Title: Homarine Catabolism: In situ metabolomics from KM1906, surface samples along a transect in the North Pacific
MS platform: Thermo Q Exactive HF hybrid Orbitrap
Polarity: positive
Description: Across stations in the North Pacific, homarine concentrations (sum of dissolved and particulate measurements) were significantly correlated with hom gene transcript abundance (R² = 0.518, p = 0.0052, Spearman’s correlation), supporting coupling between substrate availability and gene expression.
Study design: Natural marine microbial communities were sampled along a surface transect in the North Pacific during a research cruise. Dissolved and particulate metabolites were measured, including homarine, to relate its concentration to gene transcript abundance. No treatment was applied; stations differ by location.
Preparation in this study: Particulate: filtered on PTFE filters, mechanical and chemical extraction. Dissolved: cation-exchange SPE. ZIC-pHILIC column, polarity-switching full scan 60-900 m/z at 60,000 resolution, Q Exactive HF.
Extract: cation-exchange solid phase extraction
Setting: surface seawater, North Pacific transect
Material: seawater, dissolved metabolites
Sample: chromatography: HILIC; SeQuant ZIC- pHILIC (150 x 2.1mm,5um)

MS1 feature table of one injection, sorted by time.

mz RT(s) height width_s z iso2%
383.877 937 1.7e4 166 - -
124.041 938 1.8e4 41 - -
208.935 939 2.2e4 89 - -
513.946 940 1.7e4 76 - -
244.933 941 4.1e4 151 - -
295.973 941 1.8e4 49 - -
517.905 942 1.5e4 15 - -
392.960 943 3.9e4 131 - -
456.883 944 2.7e4 176 - -
362.929 944 2.3e4 107 - -
200.968 944 1.6e4 86 - -
210.197 944 1.6e4 199 - -
193.002 946 2.1e4 80 - -
183.102 946 1.7e4 68 - -
480.859 946 1.6e4 21 - -
96.053 947 1.6e4 38 - -
214.984 948 1.7e4 54 - -
380.895 949 1.8e4 96 - -
580.861 951 1.7e4 33 - -
435.951 952 2.2e4 111 - -
313.984 953 3.6e4 100 - -
573.913 953 1.6e4 76 - -
398.913 954 2.8e4 75 - -
578.868 957 2.6e4 93 - -
234.134 957 2.0e4 93 - -
207.018 957 2.0e4 63 - -
468.942 957 1.9e4 152 - -
124.041 958 2.1e4 18 - -
678.827 958 1.6e4 16 - -
165.068 963 1.7e4 30 - -
500.891 964 3.3e4 83 - -
476.891 964 2.2e4 130 - -
506.854 964 1.8e4 25 - -
116.071 965 4.2e4 76 - -
133.097 965 3.1e4 37 - -
470.938 965 2.3e4 42 - -
320.969 965 1.6e4 119 - -
444.895 966 2.1e4 106 - -
191.128 967 1.8e4 147 - -
656.845 968 1.6e4 73 - -
440.906 969 2.7e4 88 - -
473.898 969 2.4e4 23 - -
124.041 969 1.9e4 23 - -
113.060 969 1.5e4 59 - -
189.114 972 1.9e4 110 - -
66.035 973 1.5e4 65 - -
422.912 974 1.6e4 56 - -
162.907 975 3.6e4 86 - -
475.894 975 3.3e4 80 - -
393.958 975 2.0e4 86 - -
458.914 975 1.6e4 9 - -
303.903 975 1.6e4 103 - -
159.022 975 1.6e4 13 - -
277.098 975 1.6e4 17 - -
85.052 976 4.0e4 7 - -
120.056 976 3.7e4 10 - -
518.902 976 2.5e4 120 - -
153.077 976 2.1e4 74 - -
97.051 977 1.9e4 18 - -
70.041 977 1.9e4 18 - -
596.879 978 2.2e4 86 - -
499.894 978 1.8e4 77 - -
107.061 978 1.6e4 17 - -
124.097 978 1.5e4 26 - -
298.903 978 1.5e4 11 - -
577.872 979 1.7e4 91 - -
412.890 979 1.7e4 12 - -
521.876 979 1.6e4 23 - -
113.046 979 1.5e4 20 - -
344.892 980 2.8e4 149 - -
124.041 981 2.4e4 13 - -
357.973 982 2.2e4 20 - -
171.102 982 1.6e4 122 - -
125.108 983 1.6e4 11 - -
390.964 984 3.9e4 169 - -
100.040 984 2.1e4 129 - -
176.962 984 1.8e4 40 - -
604.821 984 1.7e4 18 - -
397.916 984 4.8e4 181 - -
184.889 984 4.1e4 39 - -
457.880 984 3.3e4 179 - -
77.039 984 3.2e4 42 - -
125.082 984 1.9e4 21 - -
172.097 984 1.6e4 35 - -
443.899 984 1.6e4 44 - -
479.863 985 2.8e4 166 - -
495.935 985 1.7e4 57 - -
379.902 985 1.7e4 54 - -
185.117 985 1.5e4 100 - -
73.077 987 2.0e4 5 - -
197.017 987 1.5e4 9 - -
522.873 987 2.7e4 96 - -
240.884 987 1.9e4 29 - -
107.967 987 1.7e4 66 - -
230.175 987 1.6e4 79 - -
77.039 991 2.9e4 17 - -
227.558 992 1.7e4 73 - -
101.080 993 1.8e4 179 - -
124.042 993 1.7e4 25 - -
109.076 993 1.6e4 49 - -
